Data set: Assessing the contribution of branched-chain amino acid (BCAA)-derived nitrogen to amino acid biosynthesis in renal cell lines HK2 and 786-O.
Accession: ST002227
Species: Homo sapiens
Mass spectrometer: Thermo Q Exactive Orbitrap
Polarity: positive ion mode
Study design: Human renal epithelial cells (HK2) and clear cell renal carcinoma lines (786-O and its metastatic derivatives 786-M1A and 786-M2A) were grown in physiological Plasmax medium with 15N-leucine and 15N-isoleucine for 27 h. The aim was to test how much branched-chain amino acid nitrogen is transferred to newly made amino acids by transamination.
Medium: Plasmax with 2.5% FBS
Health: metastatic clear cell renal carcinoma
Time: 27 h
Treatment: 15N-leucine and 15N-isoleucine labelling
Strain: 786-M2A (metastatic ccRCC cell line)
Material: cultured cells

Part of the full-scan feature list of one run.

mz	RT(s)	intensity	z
320.036	646	4.5e5	-
112.050	646	4.0e5	-
254.018	646	3.3e5	-
453.099	646	2.9e5	-
431.118	646	2.8e5	-
384.547	646	2.6e5	-
171.039	646	2.1e5	-
212.180	646	1.8e5	-
512.414	646	1.5e5	-
690.109	646	8.3e4	-
136.061	647	1.0e6	-
272.171	647	9.2e5	-
98.984	647	8.1e5	-
244.165	647	5.8e5	-
260.026	647	4.7e5	-
524.056	647	2.9e5	-
195.002	647	2.7e5	-
344.065	648	5.2e5	-
537.164	648	2.1e5	-
249.095	648	1.5e5	-
495.100	648	1.5e5	-
408.367	648	1.4e5	-
165.113	648	1.3e5	-
349.066	648	1.2e5	-
88.075	650	6.7e5	-
423.181	650	2.5e5	-
252.048	650	1.8e5	-
342.201	650	1.6e5	-
169.058	650	1.5e5	-
273.167	650	1.3e5	-
236.080	650	1.1e5	-
196.080	651	5.2e5	-
452.393	651	1.5e5	-
173.080	651	1.3e5	-
438.200	651	1.1e5	-
135.048	652	4.4e5	-
270.147	652	3.6e5	-
125.107	652	2.1e5	-
367.120	652	2.0e5	-
212.011	652	1.9e5	-
306.180	652	1.9e5	-
260.221	652	1.6e5	-
322.153	652	1.6e5	-
401.194	652	1.2e5	-
344.226	652	1.0e5	-
252.137	652	9.1e4	-
611.183	652	9.0e4	-
104.067	652	8.7e4	-
226.106	652	8.4e4	-
315.157	653	9.1e5	1
280.091	653	7.0e5	-
212.086	653	5.0e5	-
117.066	653	1.8e5	-
157.073	653	1.6e5	-
212.117	653	1.4e5	-
236.148	653	1.3e5	-
306.128	653	1.3e5	-
247.165	653	1.3e5	-
254.993	653	1.1e5	-
482.403	655	2.3e5	-
157.060	655	2.0e5	-
159.082	655	1.8e5	-
246.079	655	1.3e5	-
79.021	655	1.1e5	-
88.075	656	8.8e5	-
178.008	656	8.7e5	-
116.034	656	6.5e5	-
235.912	656	6.1e5	-
219.097	656	5.9e5	-
333.176	656	4.0e5	-
89.036	656	3.8e5	-
212.065	656	2.8e5	-
90.091	656	2.6e5	-
212.108	656	2.5e5	-
179.005	656	2.4e5	-
175.071	656	2.3e5	-
99.055	656	2.2e5	-
254.044	656	1.5e5	-
117.031	656	1.4e5	-
220.094	656	1.4e5	-
164.091	656	1.3e5	-
137.079	656	1.2e5	-
98.060	656	1.2e5	-
170.096	656	1.2e5	-
559.156	656	1.1e5	-
400.180	656	1.1e5	-
112.087	656	1.0e5	-
496.420	656	9.9e4	-
162.076	657	9.9e5	-
387.189	657	8.6e5	1
115.086	657	5.9e5	-
133.097	657	5.0e5	-
193.143	657	4.2e5	-
333.027	657	3.4e5	-
130.097	657	3.0e5	-
160.073	657	2.9e5	-
158.092	657	2.6e5	-
242.076	657	2.6e5	-
144.065	657	2.5e5	-
141.065	657	2.4e5	-
